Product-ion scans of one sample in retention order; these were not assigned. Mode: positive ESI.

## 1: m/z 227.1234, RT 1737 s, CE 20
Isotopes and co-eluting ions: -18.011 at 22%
BEGIN PEAKS
> 45.035 / 100.00
> 68.881 / 16.98
> 72.043 / 26.42
> 95.029 / 16.98
> 148.875 / 16.98
> 167.093 / 73.58
> 192.204 / 16.98
> 220.834 / 16.98
END PEAKS

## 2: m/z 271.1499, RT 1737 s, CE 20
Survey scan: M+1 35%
BEGIN PEAKS
> 43.054 / 57.71
> 45.045 / 100.00
> 55.933 / 40.38
> 85.023 / 17.31
> 120.951 / 69.24
> 120.965 / 21.15
> 142.075 / 78.86
> 144.145 / 17.31
> 172.071 / 17.31
> 198.042 / 17.31
END PEAKS

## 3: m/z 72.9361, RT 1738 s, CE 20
BEGIN PEAKS
> 55.934 / 100.00
> 62.481 / 13.84
END PEAKS

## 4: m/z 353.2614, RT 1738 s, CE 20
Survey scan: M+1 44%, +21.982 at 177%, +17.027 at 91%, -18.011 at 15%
BEGIN PEAKS
> 45.034 / 100.00
> 52.078 / 8.74
> 61.038 / 71.83
> 164.933 / 35.91
> 209.942 / 42.72
> 253.756 / 8.74
> 294.818 / 8.74
> 310.058 / 8.74
> 331.749 / 8.74
END PEAKS

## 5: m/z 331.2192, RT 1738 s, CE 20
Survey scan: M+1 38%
BEGIN PEAKS
> 43.052 / 61.52
> 132.902 / 61.52
> 132.966 / 66.65
> 133.063 / 62.84
> 174.029 / 53.86
> 178.920 / 62.84
> 209.959 / 100.00
> 235.209 / 53.86
> 252.943 / 73.10
> 331.219 / 53.86
END PEAKS

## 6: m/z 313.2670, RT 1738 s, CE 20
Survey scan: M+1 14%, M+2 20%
BEGIN PEAKS
> 73.027 / 90.67
> 102.863 / 20.94
> 106.942 / 20.94
> 153.895 / 20.94
> 240.974 / 100.00
> 310.717 / 20.94
END PEAKS

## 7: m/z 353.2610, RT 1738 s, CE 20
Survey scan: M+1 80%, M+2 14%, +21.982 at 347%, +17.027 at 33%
BEGIN PEAKS
> 45.032 / 80.71
> 81.879 / 15.78
> 91.052 / 70.17
> 136.943 / 15.78
> 167.805 / 15.78
> 168.135 / 15.78
> 177.993 / 73.68
> 212.973 / 38.60
> 248.207 / 50.88
> 353.263 / 100.00
END PEAKS

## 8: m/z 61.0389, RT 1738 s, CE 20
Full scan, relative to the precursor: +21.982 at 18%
BEGIN PEAKS
> 43.983 / 100.00
END PEAKS

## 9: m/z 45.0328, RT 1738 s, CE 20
BEGIN PEAKS
> 42.568 / 100.00
END PEAKS

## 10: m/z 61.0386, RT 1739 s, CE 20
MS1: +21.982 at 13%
BEGIN PEAKS
> 57.503 / 100.00
END PEAKS

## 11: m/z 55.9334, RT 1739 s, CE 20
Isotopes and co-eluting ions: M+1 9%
BEGIN PEAKS
> 53.451 / 14.28
> 55.936 / 100.00
END PEAKS

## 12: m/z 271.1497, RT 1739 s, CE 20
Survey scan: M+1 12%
BEGIN PEAKS
> 52.946 / 28.12
> 55.933 / 100.00
> 72.998 / 28.12
> 79.993 / 28.12
> 109.885 / 28.12
> 120.134 / 28.12
> 127.904 / 28.12
> 155.047 / 28.12
> 159.181 / 28.12
> 195.093 / 28.12
END PEAKS

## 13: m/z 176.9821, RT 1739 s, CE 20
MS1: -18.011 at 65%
BEGIN PEAKS
> 46.899 / 31.03
> 98.034 / 31.03
> 103.007 / 100.00
> 137.064 / 31.03
> 137.875 / 31.03
END PEAKS

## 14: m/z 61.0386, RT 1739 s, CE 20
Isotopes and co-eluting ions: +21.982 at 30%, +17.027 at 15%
BEGIN PEAKS
> 50.315 / 100.00
> 53.545 / 100.00
END PEAKS

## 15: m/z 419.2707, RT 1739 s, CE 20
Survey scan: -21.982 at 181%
BEGIN PEAKS
> 63.961 / 12.67
> 69.992 / 12.67
> 223.861 / 66.21
> 275.181 / 12.67
> 312.382 / 12.67
> 332.872 / 50.68
> 343.913 / 12.67
> 376.759 / 12.67
> 404.887 / 12.67
> 419.268 / 100.00
END PEAKS

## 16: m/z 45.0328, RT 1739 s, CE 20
BEGIN PEAKS
> 42.332 / 100.00
END PEAKS

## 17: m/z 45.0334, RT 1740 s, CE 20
BEGIN PEAKS
> 43.172 / 100.00
END PEAKS

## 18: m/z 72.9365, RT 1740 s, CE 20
BEGIN PEAKS
> 42.373 / 16.98
> 55.934 / 37.74
> 68.555 / 16.98
> 69.351 / 16.98
> 72.936 / 100.00
END PEAKS

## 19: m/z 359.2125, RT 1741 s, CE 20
BEGIN PEAKS
> 43.055 / 100.00
> 65.074 / 19.57
> 123.084 / 19.57
> 170.147 / 19.57
> 183.129 / 19.57
> 187.940 / 19.57
> 247.807 / 19.57
> 359.216 / 67.38
END PEAKS

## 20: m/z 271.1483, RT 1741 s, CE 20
BEGIN PEAKS
> 53.037 / 74.56
> 57.069 / 72.90
> 106.921 / 55.91
> 123.845 / 15.26
> 128.887 / 15.26
> 131.068 / 100.00
> 150.913 / 52.54
> 195.975 / 76.27
> 219.930 / 72.90
> 254.244 / 38.99
END PEAKS

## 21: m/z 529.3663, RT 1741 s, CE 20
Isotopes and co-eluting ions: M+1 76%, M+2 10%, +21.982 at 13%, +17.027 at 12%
BEGIN PEAKS
> 71.093 / 100.00
> 109.075 / 17.31
> 122.144 / 17.31
> 165.009 / 17.31
> 225.034 / 17.31
> 234.814 / 17.31
> 235.128 / 86.52
> 240.864 / 17.31
> 242.271 / 17.31
> 303.758 / 17.31
END PEAKS

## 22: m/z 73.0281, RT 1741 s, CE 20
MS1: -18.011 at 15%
BEGIN PEAKS
> 49.132 / 22.50
> 55.933 / 100.00
> 66.243 / 22.50
END PEAKS

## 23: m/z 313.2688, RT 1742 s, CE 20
BEGIN PEAKS
> 43.950 / 14.51
> 45.033 / 100.00
> 61.039 / 82.28
> 64.899 / 14.51
> 103.137 / 14.51
> 111.954 / 14.51
> 175.936 / 14.51
> 204.182 / 45.17
> 214.992 / 35.47
> 313.270 / 35.47
END PEAKS

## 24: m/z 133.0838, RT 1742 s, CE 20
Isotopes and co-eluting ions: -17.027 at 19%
BEGIN PEAKS
> 43.032 / 89.99
> 43.986 / 100.00
> 49.017 / 89.99
> 120.078 / 89.99
> 122.013 / 89.99
> 129.116 / 89.99
END PEAKS

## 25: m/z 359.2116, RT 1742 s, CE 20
BEGIN PEAKS
> 43.065 / 84.91
> 78.081 / 12.33
> 221.077 / 12.33
> 258.828 / 12.33
> 260.934 / 12.33
> 359.213 / 100.00
END PEAKS

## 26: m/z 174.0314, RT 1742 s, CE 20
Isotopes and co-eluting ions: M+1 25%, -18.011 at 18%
BEGIN PEAKS
> 46.729 / 13.64
> 61.405 / 13.64
> 62.720 / 13.64
> 67.583 / 13.64
> 81.032 / 13.64
> 87.004 / 100.00
> 87.636 / 13.64
> 87.714 / 13.64
> 90.994 / 13.64
> 102.783 / 13.64
END PEAKS

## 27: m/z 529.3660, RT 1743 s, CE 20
BEGIN PEAKS
> 44.023 / 25.71
> 46.064 / 71.44
> 64.030 / 25.71
> 83.986 / 25.71
> 88.955 / 25.71
> 106.116 / 25.71
> 147.080 / 97.12
> 315.175 / 57.13
> 359.207 / 82.86
> 422.820 / 100.00
END PEAKS

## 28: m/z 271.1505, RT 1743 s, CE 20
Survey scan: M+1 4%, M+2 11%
BEGIN PEAKS
> 45.032 / 100.00
> 158.131 / 7.69
> 199.045 / 7.69
> 213.251 / 7.69
> 227.223 / 37.60
> 241.191 / 7.69
> 245.078 / 7.69
> 251.183 / 7.69
END PEAKS

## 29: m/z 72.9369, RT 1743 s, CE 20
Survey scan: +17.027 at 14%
BEGIN PEAKS
> 42.424 / 10.23
> 43.201 / 10.23
> 55.933 / 100.00
> 63.456 / 10.23
END PEAKS

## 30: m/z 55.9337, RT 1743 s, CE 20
BEGIN PEAKS
> 40.014 / 64.31
> 43.925 / 64.31
> 47.842 / 64.31
> 55.934 / 100.00
END PEAKS

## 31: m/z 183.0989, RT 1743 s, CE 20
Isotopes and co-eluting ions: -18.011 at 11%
BEGIN PEAKS
> 45.034 / 100.00
> 91.090 / 21.42
> 123.087 / 90.48
> 149.916 / 57.13
END PEAKS

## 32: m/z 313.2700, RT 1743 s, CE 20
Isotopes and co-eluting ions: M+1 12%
BEGIN PEAKS
> 76.960 / 100.00
> 123.134 / 100.00
> 138.912 / 100.00
> 140.028 / 100.00
> 173.944 / 100.00
> 214.835 / 100.00
> 283.167 / 100.00
> 306.317 / 100.00
END PEAKS

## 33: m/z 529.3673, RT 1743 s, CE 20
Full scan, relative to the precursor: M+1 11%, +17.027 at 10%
BEGIN PEAKS
> 45.033 / 100.00
> 55.016 / 9.58
> 77.035 / 9.58
> 193.914 / 9.58
> 248.020 / 9.58
> 309.328 / 9.58
> 396.932 / 9.58
> 403.225 / 50.00
> 420.320 / 9.58
> 516.721 / 9.58
END PEAKS

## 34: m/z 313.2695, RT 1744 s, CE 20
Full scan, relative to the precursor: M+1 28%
BEGIN PEAKS
> 56.941 / 69.24
> 60.087 / 17.31
> 84.959 / 100.00
> 124.083 / 17.31
> 136.046 / 80.76
> 198.847 / 17.31
> 227.945 / 63.48
> 239.145 / 63.48
END PEAKS

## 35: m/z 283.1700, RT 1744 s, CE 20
BEGIN PEAKS
> 43.054 / 18.51
> 45.033 / 100.00
> 55.055 / 16.37
> 57.069 / 7.83
> 70.397 / 3.20
> 71.084 / 11.39
> 83.085 / 17.43
> 95.086 / 13.53
> 161.995 / 15.66
> 215.003 / 13.53
END PEAKS

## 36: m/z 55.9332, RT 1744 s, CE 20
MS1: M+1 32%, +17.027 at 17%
BEGIN PEAKS
> 46.830 / 16.98
> 49.668 / 16.98
> 55.934 / 100.00
END PEAKS

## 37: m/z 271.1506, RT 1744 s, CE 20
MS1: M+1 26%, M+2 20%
BEGIN PEAKS
> 110.935 / 17.31
> 120.893 / 17.31
> 130.976 / 48.07
> 132.902 / 71.14
> 148.162 / 17.31
> 167.875 / 17.31
> 211.805 / 17.31
> 213.001 / 98.10
> 226.963 / 75.00
> 231.008 / 100.00
END PEAKS

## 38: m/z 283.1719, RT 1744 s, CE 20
BEGIN PEAKS
> 43.018 / 30.52
> 43.054 / 100.00
> 43.062 / 29.66
> 55.051 / 59.33
> 57.070 / 32.20
> 73.027 / 50.00
> 85.100 / 44.07
> 89.058 / 44.07
> 114.923 / 33.06
> 174.033 / 36.45
END PEAKS

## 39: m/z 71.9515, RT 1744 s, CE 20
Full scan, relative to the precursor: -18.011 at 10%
BEGIN PEAKS
> 48.736 / 15.52
> 49.048 / 15.52
> 54.420 / 15.52
> 55.933 / 100.00
> 58.566 / 15.52
> 62.444 / 15.52
END PEAKS

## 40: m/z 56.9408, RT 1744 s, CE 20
BEGIN PEAKS
> 47.218 / 100.00
> 50.208 / 100.00
END PEAKS

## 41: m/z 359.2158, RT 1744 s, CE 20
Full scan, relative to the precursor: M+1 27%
BEGIN PEAKS
> 50.955 / 60.01
> 66.982 / 60.01
> 67.909 / 60.01
> 90.100 / 60.01
> 121.059 / 60.01
> 143.872 / 60.01
> 166.813 / 60.01
> 182.993 / 60.01
> 189.977 / 60.01
> 301.073 / 100.00
END PEAKS

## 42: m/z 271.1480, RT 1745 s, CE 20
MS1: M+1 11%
BEGIN PEAKS
> 56.049 / 100.00
> 111.051 / 10.11
> 113.918 / 10.11
> 130.976 / 59.57
> 134.922 / 43.82
> 168.945 / 38.21
> 254.244 / 19.10
END PEAKS

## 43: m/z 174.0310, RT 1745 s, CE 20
BEGIN PEAKS
> 102.122 / 100.00
> 114.025 / 100.00
> 143.126 / 100.00
> 149.155 / 100.00
END PEAKS

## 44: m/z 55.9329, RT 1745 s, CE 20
BEGIN PEAKS
> 40.186 / 100.00
> 41.083 / 100.00
> 44.965 / 100.00
END PEAKS

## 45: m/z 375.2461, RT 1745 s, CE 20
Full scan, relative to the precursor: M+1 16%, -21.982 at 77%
BEGIN PEAKS
> 93.129 / 2.90
> 111.895 / 2.90
> 149.955 / 2.90
> 170.947 / 2.90
> 192.996 / 2.90
> 261.213 / 11.61
> 263.936 / 2.90
> 268.908 / 2.90
> 314.985 / 15.16
> 375.245 / 100.00
END PEAKS

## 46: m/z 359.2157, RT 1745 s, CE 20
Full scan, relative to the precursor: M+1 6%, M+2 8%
BEGIN PEAKS
> 70.093 / 19.57
> 109.098 / 100.00
> 127.166 / 19.57
> 144.915 / 19.57
> 166.119 / 84.77
> 207.979 / 84.77
> 266.927 / 34.79
> 275.181 / 19.57
> 283.288 / 19.57
> 328.952 / 19.57
END PEAKS

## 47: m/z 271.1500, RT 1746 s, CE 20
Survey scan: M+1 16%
BEGIN PEAKS
> 67.945 / 34.62
> 74.977 / 34.62
> 149.906 / 76.90
> 162.974 / 100.00
> 203.215 / 34.62
END PEAKS

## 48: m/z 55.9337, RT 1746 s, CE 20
BEGIN PEAKS
> 55.933 / 100.00
> 55.942 / 62.94
END PEAKS

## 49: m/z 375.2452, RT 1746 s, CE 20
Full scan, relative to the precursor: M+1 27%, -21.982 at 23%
BEGIN PEAKS
> 69.965 / 3.64
> 112.017 / 14.58
> 136.134 / 3.64
> 158.052 / 3.64
> 258.181 / 3.64
> 258.298 / 3.64
> 271.755 / 3.64
> 297.285 / 3.64
> 337.207 / 3.64
> 375.243 / 100.00
END PEAKS

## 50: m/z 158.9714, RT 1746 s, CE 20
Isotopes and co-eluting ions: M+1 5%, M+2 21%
BEGIN PEAKS
> 47.071 / 12.85
> 54.936 / 54.30
> 55.935 / 27.15
> 56.941 / 100.00
> 59.961 / 12.85
> 72.938 / 48.56
> 140.029 / 12.85
> 141.815 / 12.85
END PEAKS

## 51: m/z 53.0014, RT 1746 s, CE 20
BEGIN PEAKS
> 40.623 / 13.84
> 53.000 / 100.00
END PEAKS

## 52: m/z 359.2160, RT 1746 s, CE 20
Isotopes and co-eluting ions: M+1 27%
BEGIN PEAKS
> 144.025 / 17.65
> 169.901 / 17.65
> 175.996 / 100.00
> 185.172 / 17.65
> 250.920 / 45.09
> 295.069 / 17.65
END PEAKS

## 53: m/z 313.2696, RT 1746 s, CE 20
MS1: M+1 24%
BEGIN PEAKS
> 42.534 / 21.42
> 46.144 / 21.42
> 47.417 / 21.42
> 54.151 / 23.80
> 63.439 / 21.42
> 72.141 / 21.42
> 80.260 / 21.42
> 99.233 / 21.42
> 137.639 / 21.42
> 141.066 / 100.00
END PEAKS

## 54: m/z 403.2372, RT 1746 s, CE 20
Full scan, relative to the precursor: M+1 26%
BEGIN PEAKS
> 80.881 / 9.89
> 85.110 / 9.89
> 128.029 / 100.00
> 147.895 / 9.89
> 170.988 / 9.89
> 172.182 / 9.89
> 173.954 / 9.89
> 175.003 / 9.89
> 180.147 / 9.89
> 279.839 / 41.75
END PEAKS

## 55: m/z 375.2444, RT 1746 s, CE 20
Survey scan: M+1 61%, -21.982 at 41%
BEGIN PEAKS
> 72.088 / 17.26
> 137.880 / 3.53
> 195.774 / 3.53
> 206.867 / 15.69
> 243.290 / 3.53
> 271.199 / 15.30
> 292.120 / 3.53
> 375.245 / 100.00
END PEAKS

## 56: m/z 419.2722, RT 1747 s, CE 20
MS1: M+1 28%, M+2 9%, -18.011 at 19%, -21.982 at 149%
BEGIN PEAKS
> 83.960 / 8.18
> 108.139 / 8.18
> 171.169 / 8.18
> 227.246 / 8.18
> 242.252 / 8.18
> 293.869 / 8.18
> 389.409 / 8.18
> 396.450 / 8.18
> 419.269 / 100.00
END PEAKS

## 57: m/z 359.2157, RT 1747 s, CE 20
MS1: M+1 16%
BEGIN PEAKS
> 46.014 / 29.02
> 80.948 / 100.00
> 99.913 / 29.02
> 143.027 / 29.02
> 239.184 / 29.02
> 259.907 / 29.02
> 328.884 / 29.02
> 351.893 / 29.02
END PEAKS

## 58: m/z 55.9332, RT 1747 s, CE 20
BEGIN PEAKS
> 55.938 / 100.00
END PEAKS

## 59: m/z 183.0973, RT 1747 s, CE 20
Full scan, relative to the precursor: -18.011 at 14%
BEGIN PEAKS
> 55.051 / 100.00
> 107.111 / 100.00
> 120.910 / 100.00
> 173.919 / 100.00
END PEAKS

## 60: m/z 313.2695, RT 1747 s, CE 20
BEGIN PEAKS
> 120.962 / 28.12
> 127.066 / 28.12
> 149.078 / 28.12
> 209.962 / 100.00
> 221.802 / 28.12
> 281.870 / 28.12
> 309.030 / 28.12
END PEAKS

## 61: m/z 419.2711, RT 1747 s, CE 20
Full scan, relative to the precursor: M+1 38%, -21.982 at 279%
BEGIN PEAKS
> 55.890 / 20.46
> 56.018 / 20.46
> 90.958 / 20.46
> 181.110 / 20.46
> 194.212 / 20.46
> 209.833 / 20.46
> 211.098 / 20.46
> 269.950 / 100.00
> 323.909 / 50.00
> 419.274 / 54.54
END PEAKS

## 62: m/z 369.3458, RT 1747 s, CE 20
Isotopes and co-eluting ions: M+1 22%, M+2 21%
BEGIN PEAKS
> 45.035 / 64.21
> 59.030 / 55.57
> 61.040 / 100.00
> 116.931 / 76.56
> 142.046 / 75.29
> 175.094 / 88.87
> 194.898 / 64.21
> 222.840 / 49.39
> 231.199 / 39.50
> 369.347 / 91.36
END PEAKS

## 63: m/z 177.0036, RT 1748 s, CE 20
BEGIN PEAKS
> 41.991 / 17.31
> 56.951 / 32.69
> 56.964 / 67.29
> 60.986 / 100.00
> 62.872 / 17.31
> 67.560 / 17.31
> 91.054 / 94.24
> 93.810 / 17.31
> 103.484 / 17.31
> 136.829 / 17.31
END PEAKS

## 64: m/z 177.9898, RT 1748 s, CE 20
BEGIN PEAKS
> 48.723 / 9.47
> 56.964 / 100.00
> 59.145 / 9.47
> 65.132 / 9.47
> 74.626 / 9.47
> 96.892 / 9.47
> 102.325 / 9.47
> 144.266 / 9.47
> 175.452 / 9.47
END PEAKS

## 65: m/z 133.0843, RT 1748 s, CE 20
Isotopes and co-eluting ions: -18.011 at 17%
BEGIN PEAKS
> 57.763 / 100.00
> 57.840 / 100.00
> 71.331 / 100.00
> 80.034 / 100.00
> 103.601 / 100.00
> 118.089 / 100.00
END PEAKS

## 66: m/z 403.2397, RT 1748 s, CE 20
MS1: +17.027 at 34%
BEGIN PEAKS
> 42.019 / 13.84
> 127.107 / 13.84
> 261.180 / 13.84
> 265.322 / 13.84
> 296.348 / 13.84
> 304.191 / 13.84
> 351.651 / 13.84
> 403.236 / 100.00
END PEAKS

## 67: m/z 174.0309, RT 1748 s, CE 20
BEGIN PEAKS
> 55.938 / 82.37
> 93.907 / 17.65
> 118.142 / 17.65
> 125.002 / 100.00
> 147.950 / 17.65
END PEAKS

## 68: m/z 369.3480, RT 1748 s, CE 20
BEGIN PEAKS
> 45.032 / 36.89
> 61.039 / 100.00
> 123.115 / 13.94
> 127.091 / 31.15
> 195.820 / 7.38
> 224.080 / 7.38
> 252.236 / 7.38
> 272.165 / 7.38
> 293.290 / 18.85
> 369.350 / 62.30
END PEAKS

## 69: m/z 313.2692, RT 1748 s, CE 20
BEGIN PEAKS
> 46.037 / 100.00
> 77.056 / 35.01
> 107.969 / 25.00
> 110.892 / 22.50
> 114.049 / 22.50
> 128.944 / 22.50
> 132.861 / 22.50
> 174.122 / 22.50
> 210.946 / 22.50
> 253.949 / 70.02
END PEAKS

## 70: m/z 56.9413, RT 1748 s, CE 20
BEGIN PEAKS
> 48.579 / 100.00
> 50.729 / 100.00
> 51.853 / 100.00
END PEAKS

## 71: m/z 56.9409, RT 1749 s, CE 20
BEGIN PEAKS
> 40.168 / 20.94
> 56.942 / 100.00
END PEAKS

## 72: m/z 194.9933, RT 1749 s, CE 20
BEGIN PEAKS
> 45.038 / 100.00
> 61.886 / 16.98
> 62.970 / 16.98
> 135.043 / 96.24
END PEAKS

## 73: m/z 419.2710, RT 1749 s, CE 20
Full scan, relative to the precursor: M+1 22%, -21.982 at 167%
BEGIN PEAKS
> 125.875 / 19.15
> 205.081 / 19.15
> 208.034 / 19.15
> 247.956 / 19.15
> 300.914 / 57.47
> 305.857 / 100.00
> 313.299 / 61.72
> 358.868 / 61.72
> 359.216 / 85.11
> 419.271 / 42.55
END PEAKS

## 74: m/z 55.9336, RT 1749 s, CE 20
BEGIN PEAKS
> 46.931 / 100.00
> 47.080 / 100.00
END PEAKS

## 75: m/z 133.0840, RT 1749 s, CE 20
BEGIN PEAKS
> 44.011 / 89.99
> 64.999 / 89.99
> 79.934 / 89.99
> 118.113 / 100.00
> 130.856 / 89.99
END PEAKS

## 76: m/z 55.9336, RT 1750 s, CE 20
BEGIN PEAKS
> 44.420 / 4.13
> 50.121 / 4.13
> 55.933 / 100.00
END PEAKS

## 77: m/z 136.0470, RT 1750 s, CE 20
BEGIN PEAKS
> 55.932 / 100.00
> 61.208 / 25.71
> 77.848 / 28.56
> 83.408 / 25.71
> 86.727 / 25.71
> 99.543 / 25.71
> 115.492 / 25.71
> 117.816 / 25.71
> 120.199 / 25.71
END PEAKS

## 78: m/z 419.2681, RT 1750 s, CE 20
BEGIN PEAKS
> 44.073 / 89.99
> 71.095 / 100.00
> 94.093 / 89.99
> 130.928 / 89.99
> 183.934 / 100.00
> 210.052 / 89.99
> 214.952 / 89.99
> 245.019 / 89.99
> 255.260 / 89.99
> 270.151 / 89.99
END PEAKS

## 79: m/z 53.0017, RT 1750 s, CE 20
BEGIN PEAKS
> 52.172 / 100.00
END PEAKS

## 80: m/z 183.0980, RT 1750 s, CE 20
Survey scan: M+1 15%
BEGIN PEAKS
> 49.952 / 89.99
> 61.068 / 89.99
> 131.019 / 89.99
> 134.857 / 89.99
> 156.833 / 89.99
> 176.117 / 100.00
END PEAKS

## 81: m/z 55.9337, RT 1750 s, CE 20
BEGIN PEAKS
> 46.624 / 100.00
END PEAKS

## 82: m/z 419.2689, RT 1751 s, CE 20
BEGIN PEAKS
> 45.948 / 12.33
> 107.054 / 12.33
> 191.196 / 12.33
> 194.190 / 12.33
> 264.258 / 12.33
> 292.728 / 12.33
> 329.092 / 12.33
> 419.267 / 100.00
END PEAKS

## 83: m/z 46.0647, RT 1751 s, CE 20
BEGIN PEAKS
> 44.475 / 100.00
END PEAKS

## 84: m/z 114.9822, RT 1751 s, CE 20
BEGIN PEAKS
> 40.176 / 100.00
> 61.273 / 100.00
> 71.119 / 100.00
> 101.766 / 100.00
END PEAKS

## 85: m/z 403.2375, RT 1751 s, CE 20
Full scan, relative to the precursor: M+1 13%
BEGIN PEAKS
> 197.913 / 24.33
> 197.935 / 24.33
> 220.922 / 24.33
> 319.376 / 24.33
> 324.679 / 24.33
> 403.235 / 100.00
END PEAKS

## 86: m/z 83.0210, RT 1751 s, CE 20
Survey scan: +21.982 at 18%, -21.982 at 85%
BEGIN PEAKS
> 47.417 / 13.43
> 62.404 / 13.43
> 65.982 / 100.00
> 70.939 / 13.43
> 76.344 / 13.43
> 76.916 / 13.43
END PEAKS

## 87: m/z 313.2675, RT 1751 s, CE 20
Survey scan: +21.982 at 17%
BEGIN PEAKS
> 43.058 / 95.65
> 51.035 / 100.00
> 154.090 / 19.57
> 176.969 / 60.89
> 206.972 / 19.57
> 221.762 / 19.57
> 232.731 / 19.57
> 268.279 / 19.57
END PEAKS

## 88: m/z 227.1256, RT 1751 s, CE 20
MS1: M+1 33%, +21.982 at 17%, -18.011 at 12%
BEGIN PEAKS
> 45.033 / 100.00
> 60.050 / 18.75
> 70.034 / 18.75
> 196.100 / 18.75
END PEAKS

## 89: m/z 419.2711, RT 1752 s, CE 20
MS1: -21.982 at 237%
BEGIN PEAKS
> 71.907 / 25.71
> 75.949 / 25.71
> 115.102 / 25.71
> 125.930 / 25.71
> 153.174 / 25.71
> 163.794 / 25.71
> 172.930 / 25.71
> 177.159 / 25.71
> 293.131 / 74.27
> 419.269 / 100.00
END PEAKS

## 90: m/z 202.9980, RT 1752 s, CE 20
BEGIN PEAKS
> 55.933 / 100.00
> 57.049 / 18.01
> 72.914 / 18.01
> 77.049 / 18.01
> 84.983 / 18.01
> 128.093 / 18.01
END PEAKS

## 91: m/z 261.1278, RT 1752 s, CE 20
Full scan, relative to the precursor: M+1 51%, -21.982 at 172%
BEGIN PEAKS
> 49.963 / 15.52
> 75.024 / 51.71
> 122.951 / 100.00
> 123.115 / 15.52
> 142.935 / 58.64
> 168.135 / 15.52
> 178.904 / 15.52
END PEAKS

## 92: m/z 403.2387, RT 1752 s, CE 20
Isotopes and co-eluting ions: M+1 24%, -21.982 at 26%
BEGIN PEAKS
> 157.993 / 17.54
> 167.826 / 15.78
> 185.879 / 15.78
> 198.077 / 15.78
> 244.056 / 15.78
> 263.935 / 22.80
> 264.831 / 100.00
> 266.175 / 49.12
> 276.248 / 15.78
> 403.242 / 63.13
END PEAKS

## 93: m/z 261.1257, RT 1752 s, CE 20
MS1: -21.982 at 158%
BEGIN PEAKS
> 47.120 / 100.00
> 59.263 / 100.00
> 64.768 / 100.00
> 67.591 / 100.00
> 103.652 / 100.00
> 108.456 / 100.00
> 111.210 / 100.00
> 114.277 / 100.00
> 122.366 / 100.00
> 128.431 / 100.00
END PEAKS

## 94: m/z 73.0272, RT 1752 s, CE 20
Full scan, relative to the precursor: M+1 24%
BEGIN PEAKS
> 41.518 / 100.00
> 63.276 / 100.00
END PEAKS

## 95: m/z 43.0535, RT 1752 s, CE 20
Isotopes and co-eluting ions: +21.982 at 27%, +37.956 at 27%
BEGIN PEAKS
> 40.399 / 100.00
> 41.224 / 100.00
END PEAKS

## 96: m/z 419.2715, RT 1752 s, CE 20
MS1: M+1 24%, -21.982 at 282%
BEGIN PEAKS
> 47.905 / 9.58
> 116.856 / 9.58
> 133.062 / 24.46
> 143.061 / 37.23
> 152.811 / 9.58
> 184.988 / 9.58
> 188.205 / 9.58
> 231.065 / 9.58
> 233.871 / 9.58
> 419.268 / 100.00
END PEAKS

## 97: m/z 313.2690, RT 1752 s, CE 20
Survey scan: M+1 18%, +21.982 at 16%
BEGIN PEAKS
> 43.902 / 18.37
> 49.080 / 18.37
> 71.084 / 73.49
> 80.991 / 18.37
> 87.105 / 18.37
> 102.948 / 100.00
> 127.166 / 18.37
> 159.943 / 18.37
> 196.871 / 18.37
> 244.739 / 18.37
END PEAKS

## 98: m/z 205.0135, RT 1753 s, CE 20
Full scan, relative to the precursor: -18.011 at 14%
BEGIN PEAKS
> 44.946 / 21.42
> 83.104 / 21.42
> 115.052 / 61.91
> 115.943 / 100.00
END PEAKS

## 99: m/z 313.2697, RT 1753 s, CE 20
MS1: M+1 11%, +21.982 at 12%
BEGIN PEAKS
> 53.038 / 93.12
> 61.039 / 100.00
> 114.077 / 15.52
> 133.907 / 89.65
> 205.967 / 50.00
> 258.747 / 15.52
> 288.180 / 15.52
> 308.267 / 15.52
END PEAKS

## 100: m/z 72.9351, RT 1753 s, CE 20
BEGIN PEAKS
> 51.809 / 10.11
> 55.933 / 100.00
> 56.667 / 10.11
> 59.312 / 10.11
END PEAKS

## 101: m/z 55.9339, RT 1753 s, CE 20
BEGIN PEAKS
> 40.058 / 100.00
> 43.559 / 89.99
END PEAKS

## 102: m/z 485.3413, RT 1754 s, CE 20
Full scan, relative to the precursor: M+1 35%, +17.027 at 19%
BEGIN PEAKS
> 45.033 / 100.00
> 121.060 / 39.99
> 143.900 / 10.59
> 159.116 / 14.12
> 165.094 / 37.65
> 177.122 / 24.71
> 238.863 / 10.59
> 250.163 / 10.59
> 262.220 / 37.65
> 359.216 / 48.24
END PEAKS

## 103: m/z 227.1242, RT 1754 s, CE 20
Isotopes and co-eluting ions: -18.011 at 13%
BEGIN PEAKS
> 53.040 / 100.00
> 66.943 / 12.67
> 89.057 / 68.99
> 109.853 / 12.67
> 125.146 / 12.67
> 153.918 / 12.67
> 165.877 / 12.67
> 175.802 / 12.67
> 184.835 / 12.67
> 209.851 / 12.67
END PEAKS

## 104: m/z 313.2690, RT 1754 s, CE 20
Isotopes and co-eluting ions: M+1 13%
BEGIN PEAKS
> 45.035 / 100.00
> 47.039 / 18.75
> 47.069 / 66.65
> 57.032 / 93.75
> 127.993 / 18.75
> 143.121 / 18.75
> 161.803 / 18.75
> 177.923 / 75.00
> 196.902 / 18.75
> 210.841 / 18.75
END PEAKS

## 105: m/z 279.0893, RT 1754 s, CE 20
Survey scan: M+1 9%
BEGIN PEAKS
> 55.053 / 47.22
> 100.931 / 50.00
> 117.932 / 47.22
> 142.976 / 45.36
> 159.955 / 45.36
> 175.021 / 49.07
> 176.985 / 50.00
> 205.011 / 100.00
> 218.042 / 50.93
> 279.090 / 53.71
END PEAKS

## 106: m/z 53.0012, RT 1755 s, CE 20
BEGIN PEAKS
> 43.959 / 28.12
> 44.662 / 28.12
> 45.336 / 28.12
> 50.944 / 28.12
> 53.002 / 100.00
END PEAKS

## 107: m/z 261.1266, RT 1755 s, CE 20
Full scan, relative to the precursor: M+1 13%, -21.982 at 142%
BEGIN PEAKS
> 117.067 / 71.44
> 146.108 / 87.30
> 244.842 / 14.28
> 261.126 / 100.00
END PEAKS

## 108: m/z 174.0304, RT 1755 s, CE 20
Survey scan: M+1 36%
BEGIN PEAKS
> 71.024 / 100.00
> 74.931 / 100.00
> 82.087 / 100.00
> 84.896 / 100.00
> 139.073 / 100.00
END PEAKS

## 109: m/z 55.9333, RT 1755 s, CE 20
BEGIN PEAKS
> 40.822 / 25.71
> 41.558 / 25.71
> 55.933 / 100.00
END PEAKS

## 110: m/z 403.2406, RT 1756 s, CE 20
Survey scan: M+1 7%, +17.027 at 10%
BEGIN PEAKS
> 163.810 / 17.31
> 173.033 / 17.31
> 192.171 / 17.31
> 225.789 / 17.31
> 342.778 / 17.31
> 403.245 / 100.00
END PEAKS

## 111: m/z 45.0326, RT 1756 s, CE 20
BEGIN PEAKS
> 41.267 / 100.00
END PEAKS

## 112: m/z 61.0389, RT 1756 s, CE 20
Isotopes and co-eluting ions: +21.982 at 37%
BEGIN PEAKS
> 57.346 / 100.00
END PEAKS

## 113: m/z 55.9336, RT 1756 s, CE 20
BEGIN PEAKS
> 44.112 / 100.00
> 45.167 / 100.00
> 51.016 / 100.00
> 51.746 / 100.00
> 52.581 / 100.00
> 53.596 / 100.00
END PEAKS

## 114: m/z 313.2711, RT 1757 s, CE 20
BEGIN PEAKS
> 57.032 / 77.59
> 61.038 / 89.65
> 118.979 / 15.52
> 157.938 / 70.70
> 172.071 / 15.52
> 172.804 / 15.52
> 187.042 / 15.52
> 213.919 / 100.00
> 290.934 / 68.95
> 313.271 / 50.00
END PEAKS

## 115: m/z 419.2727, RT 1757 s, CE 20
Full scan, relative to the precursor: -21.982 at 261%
BEGIN PEAKS
> 60.940 / 18.36
> 86.047 / 18.36
> 86.073 / 18.36
> 143.049 / 18.36
> 172.059 / 67.33
> 176.854 / 18.36
> 199.229 / 18.36
> 216.832 / 100.00
> 252.243 / 18.36
> 360.218 / 71.40
END PEAKS

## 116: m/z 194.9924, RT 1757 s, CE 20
BEGIN PEAKS
> 45.032 / 100.00
> 53.050 / 33.33
> 61.058 / 16.66
> 139.964 / 16.66
> 156.098 / 16.66
END PEAKS

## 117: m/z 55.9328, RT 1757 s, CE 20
BEGIN PEAKS
> 48.357 / 25.00
> 52.181 / 25.00
> 55.933 / 100.00
END PEAKS

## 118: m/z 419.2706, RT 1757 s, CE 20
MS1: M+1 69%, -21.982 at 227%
BEGIN PEAKS
> 44.050 / 18.37
> 78.992 / 18.37
> 109.016 / 18.37
> 109.098 / 18.37
> 130.911 / 18.37
> 261.221 / 61.23
> 301.287 / 18.37
> 313.010 / 61.23
> 401.738 / 48.97
> 419.265 / 100.00
END PEAKS

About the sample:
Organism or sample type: Homo sapiens
Instrument: Bruker TIMS tof MS
Sample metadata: extract: FASP filtrate; material: urine; chromatography: Reversed phase; Bruker Intensity Solo 1.8 C18-2 (2.1 × 100 mm 1.8 μm 90 Å); factor: Metabolite peak Area; sample source: Urine
Dataset: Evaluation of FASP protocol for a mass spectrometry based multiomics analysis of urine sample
